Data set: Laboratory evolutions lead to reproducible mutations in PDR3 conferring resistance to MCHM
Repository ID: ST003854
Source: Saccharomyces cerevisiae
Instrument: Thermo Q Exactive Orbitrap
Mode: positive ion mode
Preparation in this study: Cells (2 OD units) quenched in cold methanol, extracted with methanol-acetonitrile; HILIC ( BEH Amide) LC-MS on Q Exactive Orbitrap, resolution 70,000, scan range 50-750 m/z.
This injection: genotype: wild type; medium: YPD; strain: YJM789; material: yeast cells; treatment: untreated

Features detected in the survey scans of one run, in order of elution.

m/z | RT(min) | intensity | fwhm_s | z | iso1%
450.270 | 0.08 | 6.2e4 | 6 | - | -
432.280 | 0.09 | 6.9e4 | 6 | - | -
339.251 | 0.13 | 7.3e4 | 6 | - | -
426.270 | 0.13 | 7.2e4 | 6 | - | -
327.215 | 0.13 | 6.8e4 | 5 | - | -
105.047 | 0.14 | 1.3e5 | 9 | - | -
708.512 | 0.17 | 7.2e5 | 3 | - | -
457.277 | 0.17 | 2.1e5 | 2 | - | -
663.453 | 0.17 | 1.9e5 | 3 | - | -
685.436 | 0.17 | 1.7e5 | 3 | - | -
398.242 | 0.18 | 2.2e6 | 2 | - | -
210.170 | 0.18 | 1.5e6 | 2 | - | -
228.196 | 0.18 | 1.3e6 | 5 | - | -
244.191 | 0.18 | 5.4e5 | 6 | - | -
415.211 | 0.20 | 1.9e6 | 3 | - | -
137.108 | 0.20 | 1.5e6 | 3 | - | -
361.220 | 0.20 | 1.4e6 | 2 | - | -
296.243 | 0.20 | 1.1e6 | 2 | - | -
298.223 | 0.20 | 1.1e6 | 2 | - | -
317.194 | 0.20 | 7.9e5 | 3 | - | -
453.167 | 0.20 | 6.7e5 | 3 | - | -
503.283 | 0.20 | 5.8e5 | 2 | - | -
279.093 | 0.20 | 5.2e5 | 4 | - | -
547.310 | 0.20 | 4.9e5 | 2 | - | -
389.251 | 0.20 | 4.8e5 | 5 | - | -
326.254 | 0.20 | 4.2e5 | 4 | - | -
384.296 | 0.20 | 3.7e5 | 3 | - | -
459.256 | 0.20 | 3.6e5 | 2 | - | -
368.265 | 0.20 | 3.4e5 | 6 | - | -
310.223 | 0.20 | 3.2e5 | 3 | - | -
298.186 | 0.20 | 2.9e5 | 3 | - | -
123.092 | 0.21 | 2.1e6 | 3 | - | -
245.100 | 0.21 | 1.2e6 | 4 | - | -
270.191 | 0.21 | 1.2e6 | 3 | - | -
514.323 | 0.21 | 8.8e5 | 2 | - | -
275.147 | 0.21 | 8.1e5 | 2 | - | -
328.233 | 0.21 | 7.8e5 | 6 | - | -
387.199 | 0.21 | 3.5e5 | 6 | - | -
344.228 | 0.22 | 2.4e6 | 6 | 1 | 14
169.097 | 0.22 | 2.1e6 | 3 | - | -
215.049 | 0.22 | 2.1e6 | 2 | - | -
388.254 | 0.22 | 2.0e6 | 7 | - | -
195.123 | 0.22 | 1.9e6 | 6 | - | -
300.202 | 0.22 | 1.8e6 | 5 | 1 | 11
305.157 | 0.22 | 1.8e6 | 6 | - | -
132.102 | 0.22 | 1.7e6 | 3 | - | -
110.021 | 0.22 | 1.6e6 | 3 | - | -
432.281 | 0.22 | 1.5e6 | 2 | 1 | 16
349.184 | 0.22 | 1.5e6 | 6 | 1 | 17
171.113 | 0.22 | 1.4e6 | 2 | - | -
132.531 | 0.22 | 1.3e6 | 4 | - | -
256.176 | 0.22 | 1.3e6 | 5 | - | -
112.018 | 0.22 | 1.2e6 | 4 | - | -
393.210 | 0.22 | 1.1e6 | 6 | 1 | 19
239.149 | 0.22 | 1.0e6 | 6 | - | -
125.071 | 0.22 | 1.0e6 | 6 | - | -
261.124 | 0.22 | 9.3e5 | 2 | - | -
277.118 | 0.22 | 8.6e5 | 2 | - | -
476.307 | 0.22 | 7.7e5 | 5 | 1 | 41
161.092 | 0.22 | 6.5e5 | 4 | - | -
190.108 | 0.22 | 6.2e5 | 2 | - | -
174.076 | 0.22 | 5.3e5 | 2 | - | -
205.098 | 0.22 | 4.8e5 | 2 | - | -
156.066 | 0.22 | 4.4e5 | 2 | - | -
520.332 | 0.22 | 4.4e5 | 2 | - | -
197.092 | 0.22 | 3.8e5 | 3 | - | -
90.056 | 0.22 | 3.6e5 | 3 | - | -
283.175 | 0.22 | 3.6e5 | 4 | - | -
284.161 | 0.22 | 3.1e5 | 2 | - | -
262.134 | 0.22 | 3.0e5 | 6 | - | -
91.006 | 0.22 | 2.9e5 | 5 | - | -
130.534 | 0.22 | 2.8e5 | 3 | - | -
173.202 | 0.22 | 2.8e5 | 5 | - | -
112.021 | 0.22 | 2.6e5 | 5 | - | -
227.176 | 0.22 | 2.5e5 | 6 | - | -
275.110 | 0.22 | 2.4e5 | 8 | - | -
114.055 | 0.22 | 2.3e5 | 5 | - | -
174.055 | 0.22 | 1.9e5 | 3 | - | -
409.184 | 0.22 | 1.9e5 | 13 | - | -
128.071 | 0.22 | 1.8e5 | 16 | - | -
404.264 | 0.24 | 1.6e5 | 32 | - | -
548.379 | 0.25 | 1.1e5 | 6 | - | -
158.097 | 0.26 | 1.1e5 | 6 | - | -
131.163 | 0.26 | 1.0e5 | 6 | - | -
104.071 | 0.28 | 4.2e5 | 4 | - | -
165.066 | 0.28 | 3.4e5 | 5 | - | -
162.066 | 0.28 | 2.1e5 | 3 | - | -
287.098 | 0.28 | 1.8e5 | 8 | - | -
125.037 | 0.28 | 1.3e5 | 3 | - | -
199.108 | 0.29 | 1.3e6 | 4 | - | -
118.050 | 0.29 | 4.2e5 | 6 | - | -
188.074 | 0.29 | 3.9e5 | 3 | - | -
389.178 | 0.29 | 3.1e5 | 6 | - | -
433.205 | 0.29 | 3.1e5 | 7 | - | -
477.231 | 0.29 | 2.8e5 | 7 | - | -
345.152 | 0.29 | 2.6e5 | 8 | - | -
300.290 | 0.29 | 2.0e5 | 26 | - | -
453.210 | 0.29 | 1.9e5 | 16 | - | -
497.236 | 0.29 | 1.8e5 | 10 | - | -
330.337 | 0.29 | 1.7e5 | 27 | - | -
428.249 | 0.29 | 1.6e5 | 8 | - | -
201.124 | 0.29 | 1.4e5 | 3 | - | -
355.173 | 0.29 | 1.3e5 | 8 | - | -
121.975 | 0.29 | 1.3e5 | 4 | - | -
246.243 | 0.29 | 1.2e5 | 10 | - | -
309.131 | 0.29 | 1.2e5 | 8 | - | -
481.241 | 0.29 | 1.2e5 | 7 | - | -
102.132 | 0.29 | 1.1e5 | 6 | - | -
275.278 | 0.29 | 1.1e5 | 8 | - | -
244.206 | 0.29 | 9.6e4 | 6 | - | -
457.204 | 0.29 | 9.1e4 | 6 | - | -
196.108 | 0.30 | 2.1e6 | 4 | - | -
143.082 | 0.30 | 3.8e5 | 5 | - | -
183.113 | 0.30 | 3.2e5 | 5 | - | -
137.071 | 0.30 | 2.9e5 | 3 | - | -
397.184 | 0.30 | 2.1e5 | 9 | - | -
580.391 | 0.30 | 1.9e5 | 12 | - | -
403.194 | 0.30 | 1.8e5 | 9 | - | -
427.303 | 0.30 | 1.8e5 | 67 | - | -
122.925 | 0.30 | 1.6e5 | 6 | - | -
353.157 | 0.30 | 1.5e5 | 14 | - | -
253.116 | 0.30 | 1.5e5 | 6 | - | -
524.328 | 0.30 | 1.5e5 | 8 | - | -
712.396 | 0.30 | 1.4e5 | 25 | - | -
439.230 | 0.30 | 1.4e5 | 10 | - | -
367.173 | 0.30 | 1.4e5 | 28 | - | -
357.152 | 0.30 | 1.3e5 | 6 | - | -
483.256 | 0.30 | 1.2e5 | 7 | - | -
427.194 | 0.30 | 1.2e5 | 5 | - | -
272.259 | 0.30 | 1.2e5 | 16 | - | -
70.066 | 0.30 | 1.1e5 | 22 | - | -
375.345 | 0.30 | 1.1e5 | 18 | - | -
367.209 | 0.30 | 1.1e5 | 17 | - | -
457.241 | 0.30 | 9.0e4 | 3 | - | -
195.110 | 0.32 | 4.0e5 | 5 | - | -
550.629 | 0.32 | 3.8e5 | 5 | 1 | 51
205.962 | 0.32 | 3.3e5 | 6 | - | -
471.221 | 0.32 | 3.0e5 | 10 | - | -
130.045 | 0.32 | 2.7e5 | 6 | - | -
443.226 | 0.32 | 2.0e5 | 10 | - | -
569.382 | 0.32 | 1.9e5 | 9 | - | -
499.252 | 0.32 | 1.4e5 | 10 | - | -
409.220 | 0.32 | 1.3e5 | 20 | - | -
264.082 | 0.32 | 1.3e5 | 6 | - | -
385.272 | 0.32 | 1.2e5 | 29 | - | -
497.272 | 0.32 | 1.2e5 | 6 | - | -
270.316 | 0.32 | 1.1e5 | 39 | - | -
306.243 | 0.32 | 1.0e5 | 30 | - | -
439.195 | 0.32 | 1.0e5 | 6 | - | -
515.246 | 0.32 | 9.9e4 | 5 | - | -
174.014 | 0.33 | 1.0e6 | 6 | - | -
173.129 | 0.33 | 9.8e5 | 6 | - | -
211.108 | 0.33 | 5.2e5 | 6 | - | -
274.274 | 0.33 | 5.1e5 | 19 | - | -
215.041 | 0.33 | 4.2e5 | 6 | - | -
325.039 | 0.33 | 2.8e5 | 6 | - | -
113.035 | 0.33 | 2.3e5 | 4 | - | -
242.100 | 0.33 | 2.3e5 | 5 | - | -
201.033 | 0.33 | 2.0e5 | 7 | - | -
383.204 | 0.33 | 1.8e5 | 10 | - | -
303.057 | 0.33 | 1.8e5 | 5 | - | -
302.306 | 0.33 | 1.8e5 | 19 | - | -
411.199 | 0.33 | 1.6e5 | 10 | - | -
273.082 | 0.33 | 1.6e5 | 9 | - | -
202.108 | 0.33 | 1.2e5 | 10 | - | -
369.429 | 0.33 | 1.2e5 | 4 | - | -
132.003 | 0.33 | 1.1e5 | 6 | - | -
517.262 | 0.33 | 1.1e5 | 6 | - | -
127.051 | 0.33 | 8.9e4 | 6 | - | -
84.045 | 0.34 | 6.8e5 | 6 | - | -
189.988 | 0.34 | 4.0e5 | 6 | - | -
159.113 | 0.34 | 2.2e5 | 5 | - | -
441.210 | 0.34 | 1.7e5 | 9 | - | -
131.047 | 0.34 | 1.6e5 | 4 | - | -
415.195 | 0.34 | 1.6e5 | 8 | - | -
413.178 | 0.34 | 1.6e5 | 9 | - | -
427.230 | 0.34 | 1.3e5 | 9 | - | -
261.091 | 0.34 | 1.2e5 | 6 | - | -
419.189 | 0.34 | 8.9e4 | 4 | - | -
144.066 | 0.36 | 1.3e6 | 6 | - | -
280.137 | 0.36 | 1.2e6 | 3 | - | -
170.093 | 0.36 | 6.7e5 | 4 | - | -
102.056 | 0.36 | 2.6e5 | 4 | - | -
385.183 | 0.36 | 2.1e5 | 10 | - | -
341.157 | 0.36 | 2.0e5 | 10 | - | -
459.221 | 0.36 | 1.9e5 | 10 | - | -
399.199 | 0.36 | 1.7e5 | 10 | - | -
455.226 | 0.36 | 1.7e5 | 8 | - | -
397.220 | 0.36 | 1.7e5 | 11 | - | -
360.290 | 0.36 | 1.6e5 | 69 | - | -
249.158 | 0.36 | 1.6e5 | 10 | - | -
467.262 | 0.36 | 1.5e5 | 14 | - | -
383.168 | 0.36 | 1.3e5 | 10 | - | -
120.066 | 0.36 | 1.2e5 | 3 | - | -
258.077 | 0.36 | 1.2e5 | 5 | - | -
337.162 | 0.36 | 1.2e5 | 14 | - | -
318.279 | 0.36 | 1.2e5 | 27 | - | -
314.342 | 0.36 | 1.1e5 | 14 | - | -
340.394 | 0.36 | 1.0e5 | 6 | - | -
111.522 | 0.36 | 8.8e4 | 5 | - | -
126.067 | 0.36 | 8.3e4 | 6 | - | -
185.092 | 0.37 | 2.1e6 | 3 | - | -
162.076 | 0.37 | 1.0e6 | 5 | - | -
229.119 | 0.37 | 8.8e5 | 9 | 1 | 13
228.135 | 0.37 | 8.3e5 | 6 | - | -
239.100 | 0.37 | 5.7e5 | 6 | - | -
190.071 | 0.37 | 4.4e5 | 9 | - | -
133.061 | 0.37 | 3.5e5 | 6 | - | -
157.097 | 0.37 | 3.2e5 | 4 | - | -
212.090 | 0.37 | 3.0e5 | 15 | - | -
262.119 | 0.37 | 2.2e5 | 4 | - | -
344.316 | 0.37 | 2.0e5 | 17 | - | -
526.307 | 0.37 | 2.0e5 | 17 | - | -
369.189 | 0.37 | 1.9e5 | 28 | - | -
140.068 | 0.37 | 1.8e5 | 10 | - | -
215.103 | 0.37 | 1.6e5 | 7 | - | -
134.081 | 0.37 | 1.6e5 | 11 | - | -
169.058 | 0.37 | 1.6e5 | 4 | - | -
176.038 | 0.37 | 1.5e5 | 18 | - | -
395.204 | 0.37 | 1.5e5 | 11 | - | -
323.147 | 0.37 | 1.4e5 | 10 | - | -
206.040 | 0.37 | 1.4e5 | 4 | - | -
423.199 | 0.37 | 1.3e5 | 9 | - | -
422.384 | 0.37 | 1.3e5 | 17 | - | -
313.162 | 0.37 | 1.3e5 | 26 | - | -
283.127 | 0.37 | 1.3e5 | 5 | - | -
254.112 | 0.37 | 1.2e5 | 9 | - | -
448.291 | 0.37 | 1.2e5 | 23 | - | -
365.194 | 0.37 | 1.2e5 | 22 | - | -
297.131 | 0.37 | 1.1e5 | 6 | - | -
115.087 | 0.37 | 1.0e5 | 6 | - | -
225.124 | 0.37 | 9.9e4 | 7 | - | -
388.394 | 0.37 | 9.7e4 | 13 | - | -
146.060 | 0.38 | 2.1e6 | 6 | 1 | 9
213.087 | 0.38 | 4.7e5 | 6 | - | -
217.119 | 0.38 | 3.8e5 | 7 | - | -
311.147 | 0.38 | 1.7e5 | 33 | - | -
383.277 | 0.38 | 1.7e5 | 65 | - | -
189.087 | 0.38 | 1.7e5 | 3 | - | -
285.335 | 0.38 | 1.6e5 | 69 | - | -
200.103 | 0.38 | 1.5e5 | 6 | - | -
178.991 | 0.38 | 1.3e5 | 3 | - | -
421.233 | 0.38 | 1.2e5 | 19 | - | -
325.162 | 0.38 | 1.1e5 | 4 | - | -
459.256 | 0.38 | 8.6e4 | 9 | - | -
201.233 | 0.40 | 1.7e6 | 3 | - | -
128.144 | 0.40 | 4.0e5 | 6 | - | -
97.040 | 0.41 | 2.2e6 | 3 | - | -
147.077 | 0.41 | 7.2e5 | 6 | - | -
241.170 | 0.41 | 6.7e5 | 3 | - | -
116.071 | 0.41 | 3.4e5 | 5 | - | -
190.993 | 0.41 | 3.0e5 | 10 | - | -
257.051 | 0.41 | 2.7e5 | 6 | - | -
199.108 | 0.43 | 1.8e6 | 6 | 1 | 9
213.124 | 0.43 | 5.0e5 | 5 | - | -
205.170 | 0.43 | 4.5e5 | 3 | - | -
234.035 | 0.43 | 2.9e5 | 4 | - | -
173.092 | 0.43 | 2.0e5 | 5 | - | -
158.191 | 0.43 | 1.8e5 | 49 | - | -
202.217 | 0.43 | 1.6e5 | 5 | - | -
232.129 | 0.43 | 1.4e5 | 8 | - | -
231.121 | 0.43 | 1.3e5 | 21 | - | -
432.280 | 0.43 | 9.9e4 | 19 | - | -
141.091 | 0.43 | 8.8e4 | 13 | - | -
213.139 | 0.44 | 1.8e6 | 4 | 1 | 18
430.244 | 0.44 | 1.4e6 | 3 | 1 | 25
211.127 | 0.44 | 5.6e5 | 3 | - | -
280.181 | 0.44 | 3.2e5 | 3 | - | -
229.170 | 0.44 | 1.7e5 | 3 | - | -
245.100 | 0.44 | 1.3e5 | 5 | - | -
408.259 | 0.44 | 9.3e4 | 7 | - | -
191.155 | 0.45 | 1.8e6 | 5 | 1 | 12
244.264 | 0.45 | 3.7e5 | 4 | - | -
214.119 | 0.45 | 3.4e5 | 5 | - | -
242.150 | 0.45 | 3.2e5 | 8 | - | -
115.051 | 0.45 | 2.4e5 | 5 | - | -
220.020 | 0.45 | 1.2e5 | 4 | - | -
189.139 | 0.45 | 1.2e5 | 6 | - | -
69.046 | 0.45 | 1.2e5 | 34 | - | -
234.072 | 0.45 | 9.7e4 | 6 | - | -
709.515 | 0.45 | 8.4e4 | 4 | - | -
192.175 | 0.45 | 8.1e4 | 3 | - | -
199.123 | 0.47 | 1.8e6 | 3 | - | -
177.139 | 0.47 | 1.0e6 | 4 | - | -
266.165 | 0.47 | 9.0e5 | 4 | - | -
197.111 | 0.47 | 3.7e5 | 3 | - | -
215.155 | 0.47 | 2.0e5 | 3 | - | -
150.128 | 0.47 | 1.8e5 | 64 | - | -
358.368 | 0.47 | 1.6e5 | 10 | - | -
144.081 | 0.47 | 1.3e5 | 11 | - | -
602.463 | 0.47 | 1.3e5 | 22 | - | -
144.175 | 0.47 | 1.2e5 | 3 | - | -
235.039 | 0.47 | 1.1e5 | 8 | - | -
387.199 | 0.47 | 9.3e4 | 3 | - | -
190.108 | 0.48 | 1.5e6 | 14 | - | -
252.150 | 0.48 | 4.9e5 | 3 | - | -
277.086 | 0.48 | 3.3e5 | 10 | - | -
271.181 | 0.48 | 2.8e5 | 4 | - | -
218.103 | 0.48 | 2.1e5 | 6 | - | -
340.187 | 0.48 | 1.6e5 | 9 | - | -
356.353 | 0.48 | 1.5e5 | 4 | - | -
165.014 | 0.48 | 1.3e5 | 12 | - | -
262.180 | 0.48 | 9.7e4 | 24 | - | -
130.534 | 0.48 | 8.8e4 | 5 | - | -
257.165 | 0.49 | 1.8e6 | 3 | 1 | 15
185.108 | 0.49 | 8.5e5 | 3 | - | -
195.077 | 0.49 | 7.2e5 | 5 | - | -
183.095 | 0.49 | 3.3e5 | 3 | - | -
201.139 | 0.49 | 2.7e5 | 6 | - | -
194.154 | 0.49 | 2.2e5 | 5 | - | -
119.046 | 0.49 | 2.1e5 | 4 | - | -
292.044 | 0.49 | 1.7e5 | 3 | - | -
273.160 | 0.49 | 1.7e5 | 3 | - | -
249.054 | 0.49 | 1.0e5 | 7 | - | -
155.107 | 0.49 | 8.1e4 | 8 | - | -
201.087 | 0.51 | 9.2e5 | 6 | - | -
223.181 | 0.51 | 2.9e5 | 4 | - | -
226.119 | 0.51 | 2.1e5 | 4 | - | -
245.051 | 0.51 | 2.0e5 | 4 | - | -
265.191 | 0.52 | 6.3e5 | 4 | - | -
228.233 | 0.52 | 5.6e5 | 5 | - | -
144.138 | 0.52 | 5.4e5 | 5 | - | -
153.139 | 0.52 | 3.5e5 | 5 | - | -
180.139 | 0.52 | 3.3e5 | 4 | - | -
146.118 | 0.52 | 1.8e5 | 5 | - | -
259.181 | 0.52 | 1.5e5 | 3 | - | -
219.098 | 0.52 | 1.5e5 | 5 | - | -
148.112 | 0.52 | 1.4e5 | 5 | - | -
326.172 | 0.52 | 1.1e5 | 7 | - | -
184.064 | 0.53 | 2.0e6 | 5 | - | -
206.046 | 0.53 | 1.0e6 | 5 | - | -
245.095 | 0.53 | 6.1e5 | 6 | - | -
187.123 | 0.53 | 5.9e5 | 6 | - | -
267.078 | 0.53 | 4.9e5 | 5 | - | -
209.165 | 0.53 | 4.1e5 | 6 | - | -
116.144 | 0.53 | 2.4e5 | 6 | - | -
121.065 | 0.53 | 1.8e5 | 10 | - | -
134.097 | 0.53 | 1.6e5 | 3 | - | -
181.097 | 0.53 | 1.3e5 | 4 | - | -
181.080 | 0.55 | 5.2e5 | 4 | - | -
251.176 | 0.55 | 5.2e5 | 5 | - | -
178.993 | 0.55 | 3.1e5 | 14 | - | -
157.170 | 0.55 | 1.7e5 | 5 | - | -
171.113 | 0.55 | 1.6e5 | 6 | - | -
105.047 | 0.55 | 1.4e5 | 6 | - | -
276.134 | 0.55 | 1.4e5 | 6 | - | -
227.103 | 0.56 | 1.6e6 | 7 | 1 | 10
173.108 | 0.56 | 7.3e5 | 6 | - | -
253.093 | 0.56 | 5.3e5 | 5 | - | -
195.150 | 0.56 | 4.4e5 | 15 | - | -
138.115 | 0.56 | 2.9e5 | 4 | - | -
245.165 | 0.56 | 2.9e5 | 4 | - | -
219.035 | 0.56 | 2.7e5 | 5 | - | -
275.075 | 0.56 | 2.4e5 | 5 | - | -
138.105 | 0.56 | 2.2e5 | 4 | - | -
158.045 | 0.56 | 1.8e5 | 4 | - | -
166.123 | 0.56 | 1.6e5 | 6 | - | -
345.189 | 0.56 | 1.0e5 | 11 | - | -
249.085 | 0.56 | 8.4e4 | 3 | - | -
84.045 | 0.56 | 8.2e4 | 7 | - | -
178.134 | 0.57 | 1.7e6 | 4 | 1 | 11
139.123 | 0.57 | 1.1e6 | 5 | - | -
175.072 | 0.57 | 5.2e5 | 5 | - | -
158.060 | 0.57 | 1.4e5 | 11 | - | -
161.108 | 0.57 | 1.4e5 | 10 | - | -
455.225 | 0.57 | 7.5e4 | 6 | - | -
272.186 | 0.59 | 2.0e6 | 4 | 1 | 13
140.053 | 0.59 | 6.3e5 | 4 | - | -
189.087 | 0.59 | 5.6e5 | 6 | - | -
211.069 | 0.59 | 4.0e5 | 6 | - | -
237.160 | 0.59 | 3.2e5 | 6 | - | -
108.081 | 0.59 | 2.4e5 | 8 | - | -
169.097 | 0.59 | 1.4e5 | 3 | - | -
130.065 | 0.59 | 1.4e5 | 18 | - | -
460.254 | 0.59 | 1.3e5 | 5 | - | -
114.128 | 0.59 | 1.1e5 | 28 | - | -
215.118 | 0.60 | 1.2e6 | 5 | 1 | 13
159.092 | 0.60 | 9.8e5 | 5 | - | -
122.097 | 0.60 | 8.5e5 | 6 | - | -
200.107 | 0.60 | 3.9e5 | 4 | - | -
124.100 | 0.60 | 3.9e5 | 5 | - | -
231.150 | 0.60 | 3.1e5 | 5 | - | -
211.123 | 0.60 | 3.0e5 | 4 | - | -
173.071 | 0.60 | 2.8e5 | 13 | - | -
83.063 | 0.60 | 2.2e5 | 7 | - | -
157.097 | 0.60 | 1.8e5 | 6 | - | -
167.064 | 0.60 | 1.7e5 | 3 | - | -
154.134 | 0.60 | 1.6e5 | 3 | - | -
313.234 | 0.60 | 1.4e5 | 20 | - | -
387.199 | 0.60 | 9.3e4 | 5 | - | -
706.436 | 0.60 | 7.9e4 | 6 | - | -
125.108 | 0.61 | 9.9e5 | 5 | - | -
293.113 | 0.61 | 4.2e5 | 11 | - | -
146.154 | 0.61 | 3.3e5 | 8 | - | -
152.107 | 0.61 | 2.0e5 | 9 | - | -
164.107 | 0.61 | 1.9e5 | 8 | - | -
246.170 | 0.61 | 1.5e5 | 4 | - | -
311.219 | 0.61 | 1.2e5 | 28 | - | -
207.150 | 0.61 | 1.1e5 | 8 | - | -
291.181 | 0.61 | 9.7e4 | 3 | - | -
